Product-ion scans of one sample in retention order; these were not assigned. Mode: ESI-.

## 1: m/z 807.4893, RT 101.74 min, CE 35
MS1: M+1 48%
strong (>30%): 762.4556 761.3481 790.0252
medium (5-30%): 771.6170 479.3892 764.5466 531.0233 790.8564 466.4696 513.9575 779.2889 608.5645 555.3152 348.2590 357.6770 497.9370 716.6428 454.4637 750.6161 417.8755 565.5516 709.4434

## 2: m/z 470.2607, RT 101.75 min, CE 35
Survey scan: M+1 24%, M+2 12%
strong (>30%): 426.2054 451.4942
medium (5-30%): 452.3671 453.1523 395.3364
weak (<5%): 407.8503 427.2631 455.3763 433.9255 396.2208 454.0785 424.1099 415.9752 398.3087

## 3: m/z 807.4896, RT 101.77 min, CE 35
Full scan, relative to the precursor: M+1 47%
strong (>30%): 760.3854 761.4470
medium (5-30%): 788.6033 513.1766 277.3171 777.8587
weak (<5%): 714.3918 743.1386 555.3589

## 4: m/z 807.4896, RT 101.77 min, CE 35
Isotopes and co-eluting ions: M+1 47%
strong (>30%): 762.3697 789.6441 761.4565
medium (5-30%): 513.5701 790.9614 712.7288 771.9173 747.9612 662.4796 747.2239 743.9827 744.6467 278.2872 277.1919 793.7363 775.7243 723.9782 715.8024 764.5328 770.8536 295.3543 484.1502

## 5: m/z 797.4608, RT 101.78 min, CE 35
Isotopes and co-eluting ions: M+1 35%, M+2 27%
strong (>30%): 750.5607 751.5508
medium (5-30%): 778.5941 277.1701 760.1238 759.1362
weak (<5%): 736.5197 247.0828 513.1697 727.1451 779.5725 742.8041 265.0602 697.3101 425.4413 467.3727 441.3917 519.2545 754.0186 498.0583 674.3016 421.0850

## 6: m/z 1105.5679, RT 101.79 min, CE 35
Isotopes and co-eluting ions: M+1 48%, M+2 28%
strong (>30%): 1069.3870 541.3751 559.2976 819.1282 791.2428
medium (5-30%): 809.2675 837.2502 577.1492 397.2728 1086.0835 1061.9984 852.7778 894.2994 1072.7422
weak (<5%): 966.5914 774.5192 730.5609 1002.7358 907.3424 342.7403 819.7744 876.5071

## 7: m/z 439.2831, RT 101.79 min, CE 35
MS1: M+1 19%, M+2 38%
strong (>30%): 421.4870
medium (5-30%): 395.2755 422.4729 375.3419 279.2705 349.1471 367.2956 339.3841
weak (<5%): 379.3549 393.4345 363.1495 321.2491 181.0911 412.2727 355.4194 309.0046 183.0881 291.0119 381.3867 268.7319 257.0734 208.9754

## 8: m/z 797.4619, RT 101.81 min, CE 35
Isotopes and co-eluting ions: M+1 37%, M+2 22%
strong (>30%): 750.5601 751.5031
medium (5-30%): 277.1894 761.4251 778.5374 760.3539 759.5135
weak (<5%): 779.8467 466.2941 464.1535 736.7231 422.3578 693.6565 593.2808 475.8050 732.9142

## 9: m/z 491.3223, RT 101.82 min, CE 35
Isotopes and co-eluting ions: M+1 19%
strong (>30%): 473.3718 447.3822 455.0036 429.3733 476.4673
medium (5-30%): 474.7379 445.4174 463.5465 357.4197 457.2784 359.3991 430.9026 305.3362 437.3711 264.7173 455.9980 255.1211 233.0017 454.0987 459.4570 253.3040 235.0770

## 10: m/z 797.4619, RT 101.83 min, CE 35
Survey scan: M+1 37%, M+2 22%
strong (>30%): 751.4745
medium (5-30%): 752.3743 779.3115 454.3124 483.4136 759.4263 752.9774 762.5911 513.1022 761.2859 467.8441 408.9944 753.6749 278.3458 744.5064 598.1756 707.6093 468.9286 264.9546
weak (<5%): 509.1139 501.5432 780.1124

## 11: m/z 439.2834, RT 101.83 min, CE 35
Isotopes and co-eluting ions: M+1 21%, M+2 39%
strong (>30%): 421.4263 395.2836
medium (5-30%): 424.4444 379.2672 392.2522 420.4513 378.3732 380.7356
weak (<5%): 349.3511 422.1023 200.0129 393.6659 431.1108 343.0350 295.2375 365.4237 403.0928 243.1353 392.8684 323.1977

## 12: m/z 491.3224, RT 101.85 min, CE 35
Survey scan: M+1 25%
strong (>30%): 455.2846 473.4627 472.4258 447.2801 475.3613 357.2278 255.0083
medium (5-30%): 446.4866 269.1887 259.0480 459.5092 474.2210 270.1812 429.5070 407.5023 163.1465 304.2542 402.4674 448.3687 235.1288 462.7677 204.1161

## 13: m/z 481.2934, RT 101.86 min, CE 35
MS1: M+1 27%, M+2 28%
strong (>30%): 463.2564 435.6510 280.9331 435.0280 331.1596 299.3495 449.3962
medium (5-30%): 407.3865 168.9951 423.5206 450.4557 418.3504 436.9198 453.2402 479.2935 411.8030 327.2518 394.3029 282.1377 406.4340 219.1734 230.8981

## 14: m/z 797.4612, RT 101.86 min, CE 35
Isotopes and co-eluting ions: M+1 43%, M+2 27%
strong (>30%): 751.4913 759.5287 762.2739 752.4278
medium (5-30%): 780.5049 760.4053 708.6211 761.5937 253.2556 467.8508 743.7239 651.7128 592.6382 247.2424 265.3141 755.5494 513.2567 753.3024 754.7629 561.3679 276.7484 278.3402

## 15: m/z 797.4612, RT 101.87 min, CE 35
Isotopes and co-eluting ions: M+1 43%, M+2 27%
strong (>30%): 752.6435 277.3252 753.7415 760.4496 761.4396 780.4684 763.7126 781.6964 529.4126 278.1896
medium (5-30%): 742.8694 532.5223 525.7002 465.4810 526.6407 711.3909 505.2579 637.6693 266.2144 725.5485 431.0729 696.4151

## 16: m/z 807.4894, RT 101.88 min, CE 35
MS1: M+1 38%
strong (>30%): 763.1214 763.8790 762.3096 765.2485 791.8661 514.1357 725.7568 773.5536 577.8983 285.1207 559.3171
medium (5-30%): 515.5092 712.5886 781.6052 777.5939 731.2461 719.5726 661.2630 745.4269 635.1746 595.0155 790.9209

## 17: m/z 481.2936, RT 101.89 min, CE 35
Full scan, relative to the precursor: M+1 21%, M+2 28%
strong (>30%): 463.4162 435.3224 449.2859 281.0476 437.5164 169.0225
medium (5-30%): 331.1295 299.3085 450.3838 413.1912 229.0860 225.1647 418.1980 207.1334 407.3806 423.4801 218.8477 409.4774 393.2784 462.3365 280.2635 171.1831

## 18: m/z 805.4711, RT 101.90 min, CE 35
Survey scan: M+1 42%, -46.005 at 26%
strong (>30%): 759.5523 758.5259
medium (5-30%): 777.3887
weak (<5%): 747.9694 775.7009 787.9556 787.1825 730.5775 474.2000 713.6998 475.1494 741.3031

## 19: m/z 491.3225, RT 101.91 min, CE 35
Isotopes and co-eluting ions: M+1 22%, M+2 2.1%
strong (>30%): 475.3553 357.3743 445.8596 473.4142 474.3243
medium (5-30%): 447.2197 455.9655 255.2601 358.4162 447.9401 235.1539 245.8278 443.0658 293.1916 449.3987 428.4921 454.2161 404.4032 225.0278 356.7535 237.1419 463.4226

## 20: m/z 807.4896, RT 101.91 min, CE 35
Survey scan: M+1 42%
strong (>30%): 791.2596 763.2557 725.3214
medium (5-30%): 515.1951 278.2988 777.5530 773.0818 776.9463 705.1899 762.5419 563.7006 514.2642 254.1636 691.7134 745.2507 323.0016 766.0213 655.3789 496.4119 788.8489 685.7255 531.3685

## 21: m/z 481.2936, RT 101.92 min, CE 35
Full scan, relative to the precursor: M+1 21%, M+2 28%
strong (>30%): 464.8072 436.4739 421.4687 425.4643 438.7020
medium (5-30%): 381.4268 387.4308 203.0741 409.4372 477.0226 393.3185 325.1025 364.6714 446.4736 447.7175 442.1853 433.6576 411.4922 397.0908 165.0233 423.4381 185.0491

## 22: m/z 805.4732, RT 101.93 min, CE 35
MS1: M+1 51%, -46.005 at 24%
strong (>30%): 758.4751 759.5965
weak (<5%): 775.7649 777.3135 776.5028 787.5512 474.2711 786.4338

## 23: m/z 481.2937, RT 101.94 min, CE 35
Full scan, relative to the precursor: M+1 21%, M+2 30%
strong (>30%): 465.3775 436.4621 439.4703 425.3300
medium (5-30%): 437.5063 464.1252 447.2431 327.3182 421.2699 395.0625 452.5133 341.1700 403.3446 255.2828 231.1490 352.2786 213.0780 455.9294 418.4969 466.3264 450.3736 411.1067

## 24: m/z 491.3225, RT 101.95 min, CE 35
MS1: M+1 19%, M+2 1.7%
strong (>30%): 475.4273 357.4345 456.3604 474.5088 473.3574 448.3152 455.4872
medium (5-30%): 447.4948 454.2351 446.3774 449.5478 429.5009 438.4378 476.2881 430.6857 432.4416 346.3239 292.8859 406.4386 427.2957 428.2800 365.2146

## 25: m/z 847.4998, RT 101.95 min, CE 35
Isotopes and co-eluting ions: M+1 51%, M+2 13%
strong (>30%): 701.5482
medium (5-30%): 683.5522

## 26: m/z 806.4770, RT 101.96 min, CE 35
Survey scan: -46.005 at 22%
strong (>30%): 760.6086 759.6131
weak (<5%): 788.4205 714.9470 777.8652 743.6327 787.8087 475.1364 591.9667 628.8815

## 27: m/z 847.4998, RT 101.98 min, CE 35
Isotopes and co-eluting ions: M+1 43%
strong (>30%): 701.6194
medium (5-30%): 683.5133

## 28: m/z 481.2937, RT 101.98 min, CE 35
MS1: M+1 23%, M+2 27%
strong (>30%): 463.5116 435.5020 436.5365
medium (5-30%): 423.4810 464.3804 437.4222 418.8717 449.5384 424.4319 450.3602 419.6806 349.1624 231.9313 299.3245 271.9297 242.9731 457.3518 244.2174 408.1125 209.1208 313.2659 396.2786

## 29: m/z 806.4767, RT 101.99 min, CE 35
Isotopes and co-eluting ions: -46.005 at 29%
strong (>30%): 760.6337 759.9063
medium (5-30%): 787.9973 759.0150 762.6957 730.3889
weak (<5%): 777.2254 743.7405 746.1772 717.0063 690.1639 714.7286 731.9500 662.6103 788.8022 774.3486 369.4228 700.2625 475.1451 496.4913

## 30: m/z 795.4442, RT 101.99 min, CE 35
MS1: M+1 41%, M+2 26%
strong (>30%): 759.3159 748.4991 749.5825
medium (5-30%): 731.0139 291.3052 464.4057
weak (<5%): 509.3190 527.3763

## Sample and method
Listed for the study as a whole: Petroselinum crispum, blank sample
Instrument: LTQ-FT (Thermo Fisher Scientific)
Run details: organism: Petroselinum crispum; treatment: cultivation shelf grown; cultivar: Paramount; tissue: shoot
Dataset: LC-MS analysis of parsley
Repository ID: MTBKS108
